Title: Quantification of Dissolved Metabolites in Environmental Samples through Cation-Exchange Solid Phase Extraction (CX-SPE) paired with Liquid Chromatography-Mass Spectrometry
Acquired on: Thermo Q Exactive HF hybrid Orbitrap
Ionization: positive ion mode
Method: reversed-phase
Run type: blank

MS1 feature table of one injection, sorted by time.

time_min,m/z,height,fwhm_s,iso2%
0.62,149.023,2.9e5,2,-
0.62,163.133,2.2e5,2,-
0.62,196.017,1.7e5,1,-
0.62,199.180,1.2e5,1,-
0.62,177.055,1.2e5,1,-
0.62,144.138,1.1e5,1,-
0.63,169.977,3.2e5,2,-
0.63,245.078,2.9e5,5,-
0.63,210.058,2.1e5,2,-
0.63,172.956,1.4e5,2,-
0.63,391.284,9.1e4,2,-
0.64,290.866,4.3e5,2,-
0.64,128.951,4.3e5,2,-
0.64,170.469,4.1e5,1,-
0.64,184.986,3.1e5,1,-
0.64,426.841,2.1e5,2,-
0.64,195.088,1.9e5,1,-
0.64,504.858,1.7e5,2,-
0.64,253.909,1.4e5,2,-
0.64,494.829,1.2e5,1,-
0.64,224.942,4.1e5,2,-
0.64,232.917,3.6e5,2,-
0.64,222.888,3.5e5,2,-
0.64,214.913,3.4e5,2,-
0.64,390.798,2.9e5,1,-
0.64,306.964,2.8e5,2,-
0.64,300.905,2.8e5,2,-
0.64,138.906,2.8e5,2,-
0.64,296.935,2.4e5,2,-
0.64,290.876,2.1e5,2,-
0.64,196.865,2.1e5,1,-
0.64,324.808,1.9e5,1,-
0.64,198.862,1.9e5,2,-
0.64,244.871,1.6e5,2,-
0.64,94.046,1.6e5,2,-
0.64,254.899,1.5e5,2,-
0.64,426.851,1.5e5,2,-
0.64,180.904,1.5e5,2,-
0.64,322.887,1.4e5,2,-
0.64,312.858,1.3e5,1,-
0.64,364.922,1.3e5,1,-
0.64,432.910,1.0e5,1,-
0.65,606.786,4.8e5,2,-
0.65,332.840,4.6e5,2,-
0.65,299.882,4.5e5,2,-
0.65,604.790,4.4e5,2,-
0.65,674.774,4.2e5,2,-
0.65,266.849,3.4e5,2,-
0.65,264.852,3.4e5,2,-
0.65,435.857,3.4e5,2,-
0.65,282.900,3.1e5,2,-
0.65,392.795,2.9e5,1,-
0.65,301.879,2.9e5,2,-
0.65,528.771,2.6e5,2,-
0.65,460.783,2.6e5,1,-
0.65,156.042,2.4e5,3,-
0.65,596.758,2.4e5,1,-
0.65,186.912,2.3e5,2,-
0.65,272.944,2.3e5,2,-
0.65,243.921,2.3e5,2,-
0.65,437.854,2.1e5,1,-
0.65,458.786,2.0e5,1,-
0.65,350.887,2.0e5,1,-
0.65,664.745,2.0e5,2,-
0.65,594.761,1.9e5,1,-
0.65,374.951,1.9e5,2,-
0.65,414.850,1.9e5,2,-
0.65,358.843,1.8e5,2,-
0.65,540.796,1.8e5,2,-
0.65,641.816,1.8e5,1,-
0.65,472.809,1.8e5,2,-
0.65,418.875,1.7e5,2,-
0.65,336.834,1.6e5,1,-
0.65,526.774,1.6e5,1,-
0.65,662.749,1.6e5,1,-
0.65,293.924,1.6e5,2,-
0.65,346.863,1.6e5,2,-
0.65,486.863,1.5e5,1,-
0.65,800.720,1.5e5,1,-
0.65,210.888,1.5e5,1,-
0.65,482.838,1.4e5,2,-
0.65,360.840,1.3e5,1,-
0.65,608.783,1.3e5,1,-
0.65,732.733,1.3e5,1,-
0.65,317.930,1.3e5,1,-
0.65,394.792,1.3e5,1,-
0.65,357.841,1.2e5,2,-
0.65,336.852,1.2e5,2,-
0.65,204.957,1.2e5,1,-
0.65,503.844,3.6e5,2,-
0.65,672.777,3.6e5,2,-
0.65,367.870,3.5e5,2,-
0.65,571.832,2.7e5,2,-
0.65,810.749,2.5e5,2,-
0.65,426.830,2.5e5,2,-
0.65,344.941,2.5e5,2,-
0.65,808.752,2.1e5,2,-
0.65,369.867,2.1e5,1,-
0.65,505.841,2.0e5,1,-
0.65,494.817,1.9e5,2,-
